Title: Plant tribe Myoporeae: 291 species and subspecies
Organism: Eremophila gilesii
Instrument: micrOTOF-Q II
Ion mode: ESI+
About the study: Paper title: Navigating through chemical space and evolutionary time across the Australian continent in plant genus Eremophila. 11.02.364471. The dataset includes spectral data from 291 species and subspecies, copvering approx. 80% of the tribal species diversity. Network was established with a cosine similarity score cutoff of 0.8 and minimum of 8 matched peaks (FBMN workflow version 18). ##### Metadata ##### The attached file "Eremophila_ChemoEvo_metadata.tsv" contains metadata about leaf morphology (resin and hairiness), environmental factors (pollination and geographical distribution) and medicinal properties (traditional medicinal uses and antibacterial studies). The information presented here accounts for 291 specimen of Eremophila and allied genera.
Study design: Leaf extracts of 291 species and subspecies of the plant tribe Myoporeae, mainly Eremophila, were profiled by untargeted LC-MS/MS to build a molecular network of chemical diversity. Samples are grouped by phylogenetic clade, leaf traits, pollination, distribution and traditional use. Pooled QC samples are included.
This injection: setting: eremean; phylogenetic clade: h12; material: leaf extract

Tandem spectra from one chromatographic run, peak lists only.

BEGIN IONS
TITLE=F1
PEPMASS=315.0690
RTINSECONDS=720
79.054 3
81.067 2
91.053 4
93.068 4
95.089 5
119.085 4
129.076 2
131.091 2
135.082 4
147.081 4
159.078 3
159.117 2
161.095 3
168.005 7
169.102 2
300.062 100
300.213 2
301.062 18
END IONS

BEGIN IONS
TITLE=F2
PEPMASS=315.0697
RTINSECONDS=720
168.006 4
300.062 100
301.066 18
302.071 2
END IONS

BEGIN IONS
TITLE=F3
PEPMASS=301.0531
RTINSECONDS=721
79.055 31
81.069 100
93.070 49
95.088 30
105.070 79
107.083 70
109.068 24
119.085 99
133.101 36
145.101 50
147.080 29
147.118 50
153.026 37
157.167 30
159.118 58
169.100 29
171.113 28
187.159 24
191.102 29
197.127 25
199.143 26
219.149 32
247.175 39
258.053 44
283.160 24
286.049 35
END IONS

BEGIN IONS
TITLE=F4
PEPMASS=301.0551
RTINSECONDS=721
69.073 31
70.078 26
81.068 36
95.091 26
105.069 62
107.086 31
109.103 35
119.089 88
121.066 28
121.103 24
131.085 23
133.100 23
135.085 36
137.092 35
137.131 30
139.032 28
145.103 100
153.016 23
157.105 28
159.120 45
161.128 45
184.827 30
187.141 24
199.148 35
247.166 27
258.054 27
286.048 50
END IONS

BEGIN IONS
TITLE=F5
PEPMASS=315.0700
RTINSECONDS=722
168.005 4
300.062 100
301.064 17
END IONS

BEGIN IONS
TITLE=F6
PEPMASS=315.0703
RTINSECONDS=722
168.005 3
300.063 100
301.065 17
END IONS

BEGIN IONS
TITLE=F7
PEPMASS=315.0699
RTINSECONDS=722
168.007 4
300.062 100
301.066 15
302.069 2
END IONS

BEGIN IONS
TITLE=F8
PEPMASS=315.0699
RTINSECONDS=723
168.005 4
300.062 100
301.066 17
END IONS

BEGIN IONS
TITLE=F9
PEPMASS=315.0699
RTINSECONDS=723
168.005 3
300.062 100
301.066 17
302.068 3
END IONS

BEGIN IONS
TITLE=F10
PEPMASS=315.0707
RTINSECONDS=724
168.005 4
300.063 100
301.065 15
END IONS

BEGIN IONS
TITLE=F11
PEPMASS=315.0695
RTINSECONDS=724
168.006 4
300.062 100
301.066 17
END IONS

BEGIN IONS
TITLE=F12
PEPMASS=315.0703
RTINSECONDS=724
168.006 4
300.062 100
301.066 18
END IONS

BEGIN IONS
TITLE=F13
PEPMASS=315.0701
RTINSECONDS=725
168.005 4
300.062 100
301.066 14
END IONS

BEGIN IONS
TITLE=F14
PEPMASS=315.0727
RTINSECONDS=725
168.005 4
300.062 100
301.066 16
302.067 2
END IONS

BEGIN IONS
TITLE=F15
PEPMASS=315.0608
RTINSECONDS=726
168.006 4
300.062 100
301.066 16
302.066 2
END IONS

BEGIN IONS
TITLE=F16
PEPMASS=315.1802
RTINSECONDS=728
93.070 2
168.005 4
300.062 100
301.066 18
END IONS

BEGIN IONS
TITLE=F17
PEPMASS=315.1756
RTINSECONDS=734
81.071 5
91.053 12
93.071 16
95.084 5
119.085 13
121.065 4
123.115 4
131.088 8
133.101 7
135.082 9
137.096 7
141.078 4
145.113 4
146.068 4
149.055 6
149.128 4
159.119 17
161.101 6
168.003 10
176.152 4
187.114 11
195.111 5
205.121 5
215.142 5
216.133 5
300.061 100
300.191 4
301.071 25
END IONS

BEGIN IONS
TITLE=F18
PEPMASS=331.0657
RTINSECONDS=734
81.068 6
91.053 6
93.072 8
105.071 6
107.086 8
108.087 8
119.086 13
121.066 9
131.085 7
135.080 16
137.058 6
137.095 8
147.082 15
149.101 7
151.075 6
159.117 9
161.096 10
175.111 6
187.112 11
189.086 9
211.105 7
217.131 7
223.119 6
315.040 9
316.054 100
316.163 6
317.067 18
317.108 11
END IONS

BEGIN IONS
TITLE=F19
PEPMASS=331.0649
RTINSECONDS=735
81.070 7
91.054 4
93.072 9
95.086 4
105.068 6
107.086 13
109.065 4
119.088 7
121.067 4
121.097 4
133.115 4
135.083 14
145.099 4
149.063 3
149.092 6
157.129 3
159.083 5
159.120 4
160.119 3
161.095 5
165.093 5
185.137 3
211.127 4
229.120 4
315.043 6
316.057 100
316.213 3
317.062 14
END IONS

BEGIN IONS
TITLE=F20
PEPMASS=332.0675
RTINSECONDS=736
69.073 5
81.070 6
91.054 5
93.069 6
95.087 4
105.069 8
107.088 3
109.065 3
109.100 3
119.084 8
121.064 4
131.084 3
133.101 3
135.079 10
147.114 4
159.115 3
161.131 4
165.087 5
173.094 3
175.108 3
185.133 3
187.105 3
201.091 3
288.068 3
301.035 3
316.058 100
317.063 19
318.060 5
END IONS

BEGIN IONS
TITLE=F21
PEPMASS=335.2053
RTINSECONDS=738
81.069 32
91.053 18
93.070 100
95.085 23
105.069 24
107.085 35
109.101 17
111.080 14
119.085 33
121.065 12
121.101 38
123.116 32
131.085 11
133.103 14
137.095 15
145.102 23
149.096 10
151.108 13
153.091 61
159.116 29
161.133 48
185.132 19
189.127 24
195.112 17
207.140 33
213.129 12
299.202 29
317.207 12
END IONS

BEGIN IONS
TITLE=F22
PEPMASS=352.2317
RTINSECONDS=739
81.069 11
93.070 100
94.076 9
95.084 8
107.088 12
119.083 28
121.099 18
122.104 9
123.118 20
151.111 26
153.089 16
159.115 20
161.137 8
177.087 15
185.134 9
189.128 20
195.103 19
196.118 9
207.135 20
208.148 9
213.127 17
213.162 14
243.132 9
271.200 15
281.197 11
299.201 31
300.200 13
335.230 10
END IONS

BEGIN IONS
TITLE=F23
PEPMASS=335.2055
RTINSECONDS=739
81.070 31
93.070 100
95.085 12
105.069 18
107.085 32
119.086 27
121.064 10
121.102 18
123.116 28
133.100 9
135.078 10
137.096 17
145.101 9
153.091 61
154.092 9
157.103 9
159.116 24
161.132 44
177.088 9
185.133 18
189.127 26
195.112 14
207.138 33
213.126 26
231.134 9
271.208 10
299.199 45
300.202 10
END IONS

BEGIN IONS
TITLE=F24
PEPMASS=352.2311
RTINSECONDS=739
81.069 12
93.070 100
94.072 9
105.068 9
107.084 14
119.083 18
121.101 26
123.117 21
137.094 7
145.102 8
151.111 14
153.091 17
159.114 19
161.134 10
167.106 5
169.097 8
177.094 8
179.142 5
185.134 8
189.125 6
195.104 15
207.138 11
213.129 15
271.207 8
281.189 5
299.201 19
300.196 5
317.209 6
END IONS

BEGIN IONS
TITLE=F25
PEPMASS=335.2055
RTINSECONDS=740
81.069 22
91.053 10
93.070 100
94.073 9
95.085 12
105.070 16
107.085 33
119.085 31
121.102 20
123.117 24
133.101 9
135.081 8
137.096 16
145.100 9
147.117 8
149.096 8
153.091 58
157.103 11
159.117 19
161.132 32
177.090 8
185.131 18
189.128 29
195.110 8
207.137 33
213.128 32
299.200 43
300.202 9
END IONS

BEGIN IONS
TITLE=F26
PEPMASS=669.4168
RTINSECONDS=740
93.070 3
151.111 3
159.117 2
195.104 4
207.139 3
213.119 4
271.205 6
281.197 2
289.216 3
299.202 26
300.201 5
317.210 24
318.215 5
335.220 100
336.224 17
337.227 3
END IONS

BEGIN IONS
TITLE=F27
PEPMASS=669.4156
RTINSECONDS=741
93.071 3
151.113 4
159.116 3
195.101 4
207.138 2
213.116 5
271.204 4
289.214 3
299.200 29
300.205 5
317.212 22
318.214 6
335.221 100
336.225 21
337.228 2
END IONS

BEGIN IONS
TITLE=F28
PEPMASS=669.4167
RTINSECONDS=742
93.070 3
151.112 4
159.116 2
195.103 4
207.139 2
213.116 4
271.204 5
289.214 2
299.201 28
300.204 6
317.211 24
318.214 5
335.221 100
336.225 18
END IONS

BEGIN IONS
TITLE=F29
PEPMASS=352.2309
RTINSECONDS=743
81.070 9
93.069 100
94.074 7
95.085 5
105.069 9
107.086 9
119.087 19
121.101 14
123.116 29
133.099 12
151.111 11
153.091 11
157.098 6
159.119 14
161.133 8
177.086 6
183.118 5
185.130 7
189.127 6
195.109 14
207.137 14
213.126 20
253.194 5
271.209 6
281.186 7
299.201 26
300.199 11
317.209 5
END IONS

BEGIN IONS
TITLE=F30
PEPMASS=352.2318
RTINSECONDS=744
71.050 7
81.069 19
93.071 100
95.086 6
99.083 6
105.069 7
107.085 7
119.087 17
121.102 14
123.116 31
133.100 8
145.102 6
151.112 19
153.090 14
157.104 10
159.117 16
161.134 16
169.100 7
177.093 7
185.128 8
189.127 8
195.109 13
207.140 10
213.129 21
271.210 9
281.184 8
299.202 25
317.206 7
END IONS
